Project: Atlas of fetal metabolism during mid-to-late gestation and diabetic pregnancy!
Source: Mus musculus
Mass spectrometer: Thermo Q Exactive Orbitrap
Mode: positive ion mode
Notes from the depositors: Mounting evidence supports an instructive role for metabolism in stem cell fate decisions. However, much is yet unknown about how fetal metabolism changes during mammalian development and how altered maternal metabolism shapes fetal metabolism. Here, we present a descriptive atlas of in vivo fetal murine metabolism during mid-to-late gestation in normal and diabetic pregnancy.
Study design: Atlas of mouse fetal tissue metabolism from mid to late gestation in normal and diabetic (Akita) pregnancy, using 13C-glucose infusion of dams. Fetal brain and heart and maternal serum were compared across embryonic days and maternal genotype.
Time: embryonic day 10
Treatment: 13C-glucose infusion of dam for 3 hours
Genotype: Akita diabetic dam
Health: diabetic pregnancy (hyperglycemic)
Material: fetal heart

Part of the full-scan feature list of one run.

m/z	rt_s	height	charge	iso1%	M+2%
482.8569	965	2.4e4	-	-	-
664.7969	969	1.0e5	-	-	-
412.8236	969	8.9e4	-	-	-
832.7621	969	6.7e4	-	-	-
602.7965	969	6.7e4	-	-	-
258.9371	969	6.2e4	-	-	-
726.7968	969	6.2e4	-	-	-
686.7790	969	5.2e4	-	-	-
540.7960	969	4.1e4	-	-	-
324.9088	969	3.7e4	-	-	-
72.0817	969	3.7e4	-	-	-
770.7614	969	3.5e4	-	-	-
708.7608	969	2.9e4	-	-	-
656.8094	969	2.7e4	-	-	-
584.7592	969	2.7e4	-	-	-
854.7429	969	2.2e4	-	-	-
237.1967	969	1.9e4	-	-	-
272.0334	969	1.8e4	-	-	-
518.7877	969	1.6e4	-	-	-
244.8843	972	2.7e5	-	-	-
558.8325	972	2.6e5	1	7	16
412.8494	972	2.4e5	-	-	-
372.8307	972	1.8e5	-	-	-
80.9546	972	1.6e5	-	-	-
580.8144	972	1.5e5	-	-	-
144.9084	972	1.3e5	-	-	-
390.8672	972	1.3e5	-	-	-
144.9736	972	1.3e5	-	-	-
496.8320	972	1.2e5	-	-	-
144.9218	972	1.2e5	-	-	-
224.9131	972	1.1e5	-	-	-
434.8313	972	1.1e5	-	-	-
518.8140	972	1.0e5	-	-	-
144.9232	972	9.4e4	-	-	-
284.8768	972	9.2e4	-	-	-
474.8499	972	9.0e4	-	-	-
642.8149	972	8.1e4	-	-	-
748.7794	972	7.1e4	1	33	-
456.8136	972	6.8e4	-	-	-
478.7954	972	6.1e4	-	-	-
308.8567	972	6.0e4	-	-	-
79.9905	972	6.0e4	-	-	-
352.8465	972	5.7e4	-	-	-
144.9511	972	5.6e4	-	-	-
144.9033	972	4.4e4	-	-	-
658.7885	972	4.2e4	-	-	-
246.8823	972	3.8e4	-	-	-
414.8470	972	3.6e4	-	-	-
160.8788	972	3.6e4	-	-	-
184.8942	972	3.6e4	-	-	-
624.7777	972	3.1e4	-	-	-
144.9185	972	2.9e4	-	-	-
374.8288	972	2.6e4	-	-	-
938.7259	972	2.5e4	-	-	-
184.8534	972	2.3e4	-	-	-
582.8130	972	2.2e4	-	-	-
730.7435	972	2.2e4	-	-	-
78.9489	972	1.9e4	-	-	-
724.7336	972	1.9e4	-	-	-
672.7825	972	1.8e4	-	-	-
666.7954	972	1.6e4	-	-	-
282.8402	975	3.0e5	-	-	-
202.8925	975	2.3e5	-	-	-
306.8846	975	2.2e5	-	-	-
138.9198	975	1.6e5	-	-	-
344.8407	975	1.4e5	-	-	-
260.8582	975	1.3e5	-	-	-
322.8328	975	1.1e5	-	-	-
144.9462	975	1.1e5	-	-	-
574.8066	975	1.1e5	-	-	-
428.8233	975	1.0e5	-	-	-
366.8228	975	9.9e4	-	-	-
96.9285	975	8.7e4	-	-	-
596.7884	975	8.3e4	-	-	-
144.8822	975	8.1e4	-	-	-
322.8587	975	6.8e4	-	-	-
284.8383	975	6.5e4	-	-	-
680.7709	975	6.2e4	-	-	-
512.8062	975	5.3e4	-	-	-
388.8046	975	5.3e4	-	-	-
406.8414	975	5.1e4	-	-	-
218.8665	975	4.9e4	-	-	-
490.8240	975	4.5e4	-	-	-
764.7532	975	4.4e4	-	-	-
308.8844	975	4.2e4	-	-	-
124.9442	975	4.1e4	-	-	-
848.7357	975	4.0e4	-	-	-
590.7806	975	3.7e4	-	-	-
450.8055	975	3.7e4	-	-	-
534.7878	975	3.5e4	-	-	-
702.7528	975	3.5e4	-	-	-
742.7705	975	3.3e4	-	-	-
262.8564	975	3.2e4	-	-	-
428.7979	975	3.1e4	-	-	-
346.8385	975	3.1e4	-	-	-
612.7619	975	3.0e4	-	-	-
444.7971	975	3.0e4	-	-	-
494.7692	975	2.9e4	-	-	-
472.7878	975	2.7e4	-	-	-
786.7349	975	2.7e4	-	-	-
140.9179	975	2.6e4	-	-	-
324.8307	975	2.6e4	-	-	-
360.8148	975	2.5e4	-	-	-
164.8981	975	2.4e4	-	-	-
280.9450	975	2.4e4	-	-	-
864.7091	975	2.3e4	-	-	-
222.9024	975	2.2e4	-	-	-
430.8212	975	2.1e4	-	-	-
324.8564	975	2.1e4	-	-	-
240.8870	975	2.1e4	-	-	-
640.7519	975	2.1e4	-	-	-
170.9447	975	2.1e4	-	-	-
338.8067	975	2.0e4	-	-	-
368.8207	975	2.0e4	-	-	-
144.9151	975	1.9e4	-	-	-
236.9550	975	1.8e4	-	-	-
598.7865	975	1.8e4	-	-	-
661.7920	975	1.7e4	-	-	-
756.7650	975	1.7e4	-	-	-
948.6905	975	1.5e4	-	-	-
238.8764	975	1.3e4	-	-	-
954.6987	975	1.2e4	-	-	-
801.7614	975	1.0e4	-	-	-
216.8684	978	2.1e5	-	-	-
178.8739	978	1.2e5	-	-	-
298.8141	978	4.0e4	-	-	-
160.9235	978	3.7e4	-	-	-
160.9088	978	3.1e4	-	-	-
780.7269	978	2.8e4	-	-	-
618.7702	978	2.8e4	-	-	-
382.7967	978	2.6e4	-	-	-
696.7441	978	2.3e4	-	-	-
576.8048	978	2.3e4	-	-	-
160.9074	978	2.1e4	-	-	-
78.9642	978	1.9e4	-	-	-
243.9812	978	1.8e4	-	-	-
288.0074	978	1.8e4	-	-	-
767.7560	978	1.6e4	-	-	-
870.7182	978	1.6e4	-	-	-
226.9111	978	1.3e4	-	-	-
682.7691	978	1.2e4	-	-	-
198.9235	978	1.2e4	-	-	-
421.1741	978	1.0e4	-	-	-
638.7780	978	9.6e3	-	-	-
152.9726	982	2.3e5	-	-	-
144.9755	982	4.4e4	-	-	-
111.9795	982	3.1e4	-	-	-
151.9719	982	2.0e4	-	-	-
167.9458	982	2.0e4	-	-	-
130.9522	982	1.9e4	-	-	-
127.9533	982	1.4e4	-	-	-
212.1052	982	1.2e4	-	-	-
192.9653	985	1.0e5	-	-	-
89.0694	985	5.6e4	-	-	-
136.9989	985	1.3e4	-	-	-
207.9385	985	1.1e4	-	-	-
652.7710	985	9.4e3	-	-	-
191.9645	985	9.3e3	-	-	-
625.8087	989	8.5e3	-	-	-
364.9015	992	1.0e4	-	-	-
408.8915	992	9.3e3	-	-	-
470.8918	992	8.6e3	-	-	-
554.8744	992	8.1e3	-	-	-
257.1499	992	7.6e3	-	-	-
238.1805	996	5.7e3	-	-	-
89.1082	1003	1.2e5	-	-	-
84.0817	1003	5.6e3	-	-	-
510.7438	1006	8.0e3	-	-	-
496.7941	1006	5.7e3	-	-	-
332.1860	1006	5.0e3	-	-	-
262.2385	1006	4.3e3	-	-	-
216.8684	1010	1.0e5	-	-	-
590.7805	1010	2.3e4	-	-	-
444.7970	1010	2.3e4	-	-	-
360.8145	1010	2.2e4	-	-	-
382.7972	1010	2.0e4	-	-	-
212.0600	1010	2.0e4	-	-	-
218.8665	1010	2.0e4	-	-	-
338.8068	1010	1.3e4	-	-	-
606.7546	1010	1.1e4	-	-	-
528.7801	1010	1.1e4	-	-	-
628.7365	1010	1.1e4	-	-	-
466.7797	1010	9.4e3	-	-	-
506.7980	1010	9.3e3	-	-	-
404.7788	1010	9.3e3	-	-	-
712.7187	1010	9.2e3	-	-	-
324.8311	1010	8.3e3	-	-	-
262.8565	1010	8.2e3	-	-	-
446.7963	1010	8.0e3	-	-	-
592.7786	1010	7.6e3	-	-	-
550.7615	1010	7.6e3	-	-	-
344.8556	1010	7.5e3	-	-	-
362.8124	1010	6.5e3	-	-	-
516.8451	1010	6.1e3	-	-	-
512.7688	1010	5.9e3	-	-	-
360.8293	1010	5.6e3	-	-	-
75.1007	1010	4.6e3	-	-	-
223.9125	1010	4.5e3	-	-	-
176.8759	1014	2.2e5	-	-	-
178.8740	1014	4.4e4	-	-	-
298.8141	1014	3.6e4	-	-	-
240.8871	1014	2.1e4	-	-	-
276.8322	1014	1.6e4	-	-	-
238.8917	1014	1.3e4	-	-	-
300.8122	1014	9.9e3	-	-	-
232.8425	1014	9.1e3	-	-	-
422.7794	1014	8.1e3	-	-	-
338.8328	1014	7.6e3	-	-	-
304.8636	1014	7.4e3	-	-	-
320.8376	1014	7.0e3	-	-	-
212.0801	1014	6.8e3	-	-	-
390.8026	1014	5.8e3	-	-	-
356.8071	1014	5.7e3	-	-	-
528.7429	1014	5.5e3	-	-	-
472.7747	1014	5.5e3	-	-	-
183.9199	1014	5.3e3	-	-	-
432.2386	1014	4.6e3	-	-	-
340.8324	1017	1.3e4	-	-	-
218.8923	1017	1.2e4	-	-	-
172.9200	1017	1.0e4	-	-	-
406.8044	1017	9.5e3	-	-	-
316.8159	1017	8.1e3	-	-	-
274.8590	1017	8.0e3	-	-	-
250.8441	1017	6.7e3	-	-	-
174.8966	1017	6.4e3	-	-	-
488.7488	1017	5.2e3	-	-	-
594.7120	1017	4.9e3	-	-	-
316.8690	1017	4.8e3	-	-	-
260.8831	1017	4.6e3	-	-	-
79.0299	1017	4.4e3	-	-	-
156.9460	1021	2.3e4	-	-	-
234.8705	1021	2.2e4	-	-	-
222.9177	1021	1.8e4	-	-	-
300.8420	1021	1.6e4	-	-	-
258.8851	1021	1.4e4	-	-	-
196.8787	1021	1.4e4	-	-	-
194.8776	1021	1.3e4	-	-	-
152.9207	1021	1.0e4	-	-	-
390.8300	1021	9.2e3	-	-	-
200.9358	1021	7.4e3	-	-	-
258.8532	1021	6.6e3	-	-	-
196.9386	1021	6.4e3	-	-	-
244.9257	1021	5.7e3	-	-	-
228.1966	1021	5.7e3	-	-	-
112.9320	1021	5.6e3	-	-	-
218.8605	1021	5.4e3	-	-	-
212.1124	1021	4.5e3	-	-	-
242.9111	1024	1.9e4	-	-	-
137.9808	1024	1.4e4	-	-	-
153.9583	1024	1.2e4	-	-	-
218.1036	1024	8.5e3	-	-	-
266.9076	1024	8.4e3	-	-	-
374.8550	1024	7.4e3	-	-	-
242.8790	1024	6.8e3	-	-	-
394.8464	1024	5.8e3	-	-	-
202.8868	1024	5.2e3	-	-	-
228.0074	1024	4.4e3	-	-	-
218.8963	1028	4.4e4	-	-	-
202.9186	1028	3.2e4	1	14	25
178.9036	1028	2.9e4	-	-	-
284.8680	1028	2.2e4	-	-	-
180.9046	1028	2.0e4	-	-	-
136.9468	1028	1.8e4	-	-	-
158.9226	1028	1.6e4	-	-	-
219.9302	1028	1.3e4	-	-	-
170.9709	1028	1.0e4	-	-	-
142.0270	1028	9.3e3	-	-	-
186.9485	1028	9.2e3	-	-	-
234.9235	1028	9.1e3	-	-	-
289.9347	1028	8.9e3	-	-	-
312.9007	1028	7.7e3	-	-	-
220.8976	1028	7.1e3	-	-	-
211.9577	1028	6.9e3	-	-	-
210.9635	1028	6.5e3	-	-	-
235.9575	1028	5.4e3	-	-	-
278.9130	1028	5.3e3	-	-	-
120.9765	1028	5.0e3	-	-	-
152.9243	1028	4.5e3	-	-	-
244.9089	1028	4.5e3	-	-	-
212.1315	1032	2.1e4	-	-	-
212.0630	1032	2.0e4	-	-	-
438.8408	1032	9.6e3	-	-	-
356.8903	1032	8.7e3	-	-	-
252.9204	1032	6.2e3	-	-	-
390.8784	1032	6.0e3	-	-	-
290.9188	1032	5.1e3	-	-	-
362.0239	1032	4.7e3	-	-	-
148.9568	1032	4.5e3	-	-	-
378.8747	1036	1.0e4	-	-	-
118.0618	1036	6.7e3	-	-	-
434.8696	1036	6.5e3	-	-	-
226.9051	1039	5.2e3	-	-	-
358.9193	1039	4.7e3	-	-	-
358.8798	1039	4.5e3	-	-	-
226.9371	1043	2.8e4	-	-	-
268.8940	1043	2.7e4	-	-	-
406.8884	1043	1.0e4	-	-	-
186.9126	1043	9.3e3	-	-	-
188.9421	1043	9.2e3	-	-	-
264.9342	1043	4.5e3	-	-	-
228.9347	1043	4.3e3	-	-	-
164.9306	1047	3.2e4	-	-	-
212.1059	1047	1.8e4	-	-	-
184.9619	1047	9.6e3	-	-	-
328.9108	1047	5.2e3	-	-	-
524.8588	1047	4.4e3	-	-	-
202.9223	1054	7.4e4	-	-	-
186.9446	1054	6.7e4	1	13	-
142.9486	1054	4.8e4	-	-	-
362.8985	1054	1.3e4	-	-	-
223.9549	1054	8.6e3	-	-	-
175.1195	1054	6.7e3	-	-	-
340.0415	1054	5.9e3	-	-	-
238.8993	1054	5.3e3	-	-	-
298.9226	1054	5.2e3	-	-	-
280.9122	1054	4.5e3	-	-	-
203.9563	1058	4.2e4	-	-	-
296.9267	1058	3.4e4	-	-	-
262.9388	1058	8.8e3	-	-	-
306.9290	1058	6.9e3	-	-	-
126.0531	1058	5.5e3	-	-	-
244.9340	1058	5.3e3	-	-	-
422.8651	1061	1.2e4	-	-	-
220.9259	1061	1.0e4	-	-	-
122.9704	1061	6.8e3	-	-	-
222.9216	1061	6.1e3	-	-	-
147.1133	1061	5.4e3	-	-	-
120.9729	1065	5.0e4	-	-	-
218.9493	1065	2.6e4	-	-	-
212.1060	1065	1.9e4	-	-	-
239.9329	1068	7.9e3	-	-	-
212.1167	1068	6.4e3	-	-	-
266.9154	1068	4.5e3	-	-	-
284.9206	1068	4.4e3	-	-	-
139.0506	1068	4.3e3	-	-	-
212.0150	1072	1.9e4	-	-	-
140.9595	1072	5.1e3	-	-	-
212.1263	1076	1.6e4	-	-	-
201.1131	1076	4.4e3	-	-	-
133.0977	1079	1.1e4	-	-	-
243.0002	1079	5.0e3	-	-	-
212.1755	1083	1.7e4	-	-	-
179.0110	1083	5.0e3	-	-	-
340.9164	1086	2.2e4	-	-	-
82.0146	1090	4.5e3	-	-	-
161.9993	1090	4.4e3	-	-	-
212.1294	1097	2.5e4	-	-	-
212.1061	1097	2.0e4	-	-	-
212.0750	1097	6.5e3	-	-	-
299.9572	1097	5.1e3	-	-	-
303.9036	1097	5.0e3	-	-	-
79.0299	1097	4.9e3	-	-	-
212.1786	1101	2.6e4	-	-	-
212.1098	1101	9.3e3	-	-	-
454.8704	1101	5.0e3	-	-	-
121.9736	1108	6.9e3	-	-	-
212.0595	1112	1.9e4	-	-	-
217.9507	1112	1.4e4	-	-	-
143.0401	1115	1.5e5	-	-	-
164.0673	1119	1.2e5	-	-	-
180.0449	1119	3.1e4	-	-	-
221.0174	1119	1.2e4	-	-	-
384.9061	1119	8.5e3	-	-	-
102.0137	1119	7.5e3	-	-	-
400.8832	1119	6.9e3	-	-	-
536.8650	1119	6.2e3	-	-	-
214.9401	1119	5.5e3	-	-	-
458.8869	1119	5.4e3	-	-	-
343.8954	1119	4.5e3	-	-	-
172.1701	1119	4.4e3	-	-	-
178.9568	1119	4.4e3	-	-	-
394.9690	1122	5.7e3	-	-	-
195.9747	1126	1.1e4	-	-	-
201.9734	1130	7.4e3	-	-	-
432.8882	1130	5.0e3	-	-	-
201.1242	1133	5.0e3	-	-	-
212.0625	1137	2.3e4	-	-	-
359.9227	1137	9.3e3	-	-	-
288.1963	1137	4.8e3	-	-	-
79.0145	1137	4.8e3	-	-	-
262.2384	1137	4.6e3	-	-	-
271.1439	1151	2.7e4	-	-	-
274.9446	1151	2.6e4	-	-	-
240.0484	1151	1.7e4	-	-	-
203.0072	1151	1.3e4	-	-	-
144.0434	1151	7.1e3	-	-	-
164.0922	1151	4.3e3	-	-	-
212.0600	1155	1.9e4	-	-	-
212.0790	1158	5.0e3	-	-	-
360.9029	1166	5.5e3	-	-	-
257.9681	1173	1.0e4	-	-	-
297.9607	1177	3.5e4	-	-	-
212.1123	1177	5.4e3	-	-	-
253.9674	1177	4.4e3	-	-	-
198.1242	1177	4.4e3	-	-	-
188.1763	1180	2.7e4	-	-	-
300.9237	1180	1.5e4	-	-	-
223.9809	1180	7.1e3	-	-	-
275.9787	1180	6.4e3	-	-	-
331.9449	1180	5.0e3	-	-	-
